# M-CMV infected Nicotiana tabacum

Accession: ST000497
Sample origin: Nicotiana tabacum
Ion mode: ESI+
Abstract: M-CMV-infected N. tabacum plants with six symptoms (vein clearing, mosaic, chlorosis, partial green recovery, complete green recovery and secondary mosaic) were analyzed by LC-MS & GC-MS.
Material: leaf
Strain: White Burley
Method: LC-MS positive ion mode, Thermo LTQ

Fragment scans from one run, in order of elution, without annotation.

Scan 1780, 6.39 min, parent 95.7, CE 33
94.8 100
95.9 87

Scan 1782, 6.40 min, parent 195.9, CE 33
163.9 100
181.7 4

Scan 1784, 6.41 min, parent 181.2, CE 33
132.2 6
133.0 62
134.0 100
135.0 24
148.1 3
148.9 21
161.9 5
163.0 34
164.0 5

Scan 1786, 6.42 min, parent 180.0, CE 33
132.1 16
133.0 75
134.0 57
135.1 18
146.9 5
148.0 11
151.1 8
152.0 3
161.1 9
162.1 17
163.1 100

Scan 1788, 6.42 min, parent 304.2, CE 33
199.1 19
286.8 100

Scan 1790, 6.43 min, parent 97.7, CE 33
70.0 1
98.0 100

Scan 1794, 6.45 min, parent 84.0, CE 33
83.9 100

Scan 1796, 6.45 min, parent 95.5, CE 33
94.9 100
95.9 75

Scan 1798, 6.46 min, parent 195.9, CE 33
162.9 4
163.9 100
181.7 5

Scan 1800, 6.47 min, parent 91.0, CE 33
90.0 100
90.9 15

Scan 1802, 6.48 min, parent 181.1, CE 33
132.0 4
133.0 65
133.9 100
135.0 21
149.1 13
161.0 3
162.0 7
163.0 37
164.0 5

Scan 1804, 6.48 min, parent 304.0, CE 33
199.0 25
286.2 19
287.0 100

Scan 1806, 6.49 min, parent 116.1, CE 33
83.9 100
96.9 7
115.8 81

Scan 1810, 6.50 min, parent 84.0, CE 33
83.8 100

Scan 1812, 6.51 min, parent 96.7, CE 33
69.0 1
97.0 100

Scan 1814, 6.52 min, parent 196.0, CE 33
163.8 100
181.8 4

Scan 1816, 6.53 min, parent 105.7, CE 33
60.0 2
72.9 7
77.0 2
77.9 2
86.9 5
87.9 14
88.9 12
106.0 100

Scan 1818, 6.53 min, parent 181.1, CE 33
132.0 4
133.0 60
134.0 100
135.1 24
148.9 10
162.1 5
163.0 37
164.1 5

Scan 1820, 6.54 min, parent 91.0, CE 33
57.9 1
58.9 1
61.9 2
72.0 1
72.9 1
74.1 1
79.0 1
90.8 100

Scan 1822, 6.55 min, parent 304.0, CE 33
111.0 3
198.7 4
199.3 23
285.3 3
286.4 31
287.0 100

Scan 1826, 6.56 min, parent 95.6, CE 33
66.9 1
95.8 100

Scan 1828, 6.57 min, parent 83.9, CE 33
83.1 3
83.9 100

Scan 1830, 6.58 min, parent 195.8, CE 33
162.9 4
163.8 100
181.7 4

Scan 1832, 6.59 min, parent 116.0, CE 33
83.1 4
83.9 100
96.8 11
116.0 81

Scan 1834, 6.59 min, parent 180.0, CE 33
132.1 14
133.0 78
134.1 67
135.1 17
146.9 6
147.9 5
151.0 7
152.0 4
161.0 9
162.2 20
163.2 100

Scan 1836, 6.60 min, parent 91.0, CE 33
71.9 3
90.9 100

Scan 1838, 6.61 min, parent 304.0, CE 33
199.0 24
285.7 6
286.8 100

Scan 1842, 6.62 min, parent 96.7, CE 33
95.9 47
96.9 100

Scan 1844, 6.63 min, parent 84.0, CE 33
83.9 100

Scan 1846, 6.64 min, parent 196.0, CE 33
163.3 12
164.0 100
182.0 3

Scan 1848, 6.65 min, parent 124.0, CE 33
67.8 8
94.9 4
106.0 5
107.0 100
123.9 50

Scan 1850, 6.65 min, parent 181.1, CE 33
133.0 61
134.0 100
134.9 22
148.9 17
162.1 7
163.0 29
164.1 4

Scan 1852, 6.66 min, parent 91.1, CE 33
89.9 100
91.0 22

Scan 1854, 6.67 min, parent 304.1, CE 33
199.0 22
286.0 11
287.0 100

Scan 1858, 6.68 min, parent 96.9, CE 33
54.9 1
97.0 100

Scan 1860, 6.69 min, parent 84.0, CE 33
84.0 100

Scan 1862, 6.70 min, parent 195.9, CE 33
162.9 5
163.9 100
181.7 5

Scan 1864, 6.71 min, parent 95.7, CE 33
94.9 95
96.0 100

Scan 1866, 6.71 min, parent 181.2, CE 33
132.1 4
133.0 56
134.0 100
134.9 29
149.1 25
162.1 7
163.0 27
164.1 5

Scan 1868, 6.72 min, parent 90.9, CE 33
89.9 100
90.8 19

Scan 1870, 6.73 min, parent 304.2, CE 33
198.9 17
285.8 5
286.8 100

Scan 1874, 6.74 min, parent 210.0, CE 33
134.1 4
164.1 6
177.0 4
177.8 100
192.1 3
193.0 8
195.6 6

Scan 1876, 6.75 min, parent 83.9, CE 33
83.9 100

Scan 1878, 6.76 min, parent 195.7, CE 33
163.2 19
163.9 100
177.1 4
178.1 4
181.8 4

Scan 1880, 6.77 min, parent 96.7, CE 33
79.1 1
96.9 100

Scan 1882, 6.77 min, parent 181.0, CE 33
132.1 5
133.0 60
133.9 100
134.9 23
149.0 21
161.9 6
163.0 29
164.0 5

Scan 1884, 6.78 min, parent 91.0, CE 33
61.9 3
73.0 3
74.0 3
91.0 100

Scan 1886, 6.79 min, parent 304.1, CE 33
199.1 20
285.7 4
286.8 100

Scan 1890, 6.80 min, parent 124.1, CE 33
68.0 8
94.9 4
106.5 21
107.1 100
123.9 69

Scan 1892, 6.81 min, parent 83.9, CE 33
83.0 2
83.8 100

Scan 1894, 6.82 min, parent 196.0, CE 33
163.2 17
163.9 100
177.1 3
177.9 4
181.6 6

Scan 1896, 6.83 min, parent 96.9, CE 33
78.8 2
96.9 100

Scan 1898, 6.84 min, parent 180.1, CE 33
122.9 3
132.0 13
133.0 93
134.0 95
135.0 24
146.9 9
148.1 3
151.0 7
152.0 3
161.0 12
161.9 16
163.0 100

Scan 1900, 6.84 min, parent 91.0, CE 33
90.0 100
91.0 21

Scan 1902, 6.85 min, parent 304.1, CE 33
199.0 19
285.9 7
286.8 100

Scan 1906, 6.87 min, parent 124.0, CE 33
67.8 9
106.2 5
107.0 100
123.9 62

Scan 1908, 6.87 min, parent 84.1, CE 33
83.9 100

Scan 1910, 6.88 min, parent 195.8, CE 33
163.0 24
163.9 100
177.1 7
178.0 8
179.2 5
181.9 4

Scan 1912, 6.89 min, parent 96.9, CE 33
54.9 1
78.1 1
78.9 2
96.8 100

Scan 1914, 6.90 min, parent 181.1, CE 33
132.3 5
132.9 57
134.0 100
135.0 27
148.9 11
162.0 7
163.1 38
164.0 5

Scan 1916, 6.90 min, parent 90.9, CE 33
72.9 8
91.0 100

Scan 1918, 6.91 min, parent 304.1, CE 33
199.2 22
286.2 17
286.9 100

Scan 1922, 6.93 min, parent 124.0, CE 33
68.0 8
105.9 4
106.8 100
124.0 60

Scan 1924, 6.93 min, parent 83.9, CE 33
55.9 1
73.9 1
83.8 100

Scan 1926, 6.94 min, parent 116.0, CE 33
83.9 100
86.9 3
96.9 6
115.9 77

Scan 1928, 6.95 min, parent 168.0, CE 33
83.9 21
84.9 8
121.0 33
122.0 16
123.1 8
125.1 5
130.8 3
131.8 6
132.9 4
134.7 19
135.9 4
138.9 18
140.0 25
149.1 49
150.0 100
151.0 82
167.9 5

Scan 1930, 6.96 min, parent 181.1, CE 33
132.2 5
133.1 62
134.1 100
135.1 28
148.9 6
162.1 6
163.0 33
164.1 5

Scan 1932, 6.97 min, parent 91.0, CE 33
89.9 100
90.8 17

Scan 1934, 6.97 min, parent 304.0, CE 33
199.1 27
286.2 25
287.0 100

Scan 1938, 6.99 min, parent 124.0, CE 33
67.8 8
105.9 4
106.9 100
123.9 55

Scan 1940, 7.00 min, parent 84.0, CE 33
83.8 100

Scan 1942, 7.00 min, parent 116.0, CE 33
83.9 100
87.9 3
96.9 7
115.9 74

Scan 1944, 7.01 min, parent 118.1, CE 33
71.9 4
73.9 1
74.7 1
83.9 1
85.0 4
85.9 1
88.9 1
90.0 1
99.0 2
100.0 4
100.9 3
118.0 100

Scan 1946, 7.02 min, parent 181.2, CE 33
132.2 5
133.1 64
134.0 100
135.1 29
136.1 3
149.0 4
162.2 8
163.1 27
164.0 5
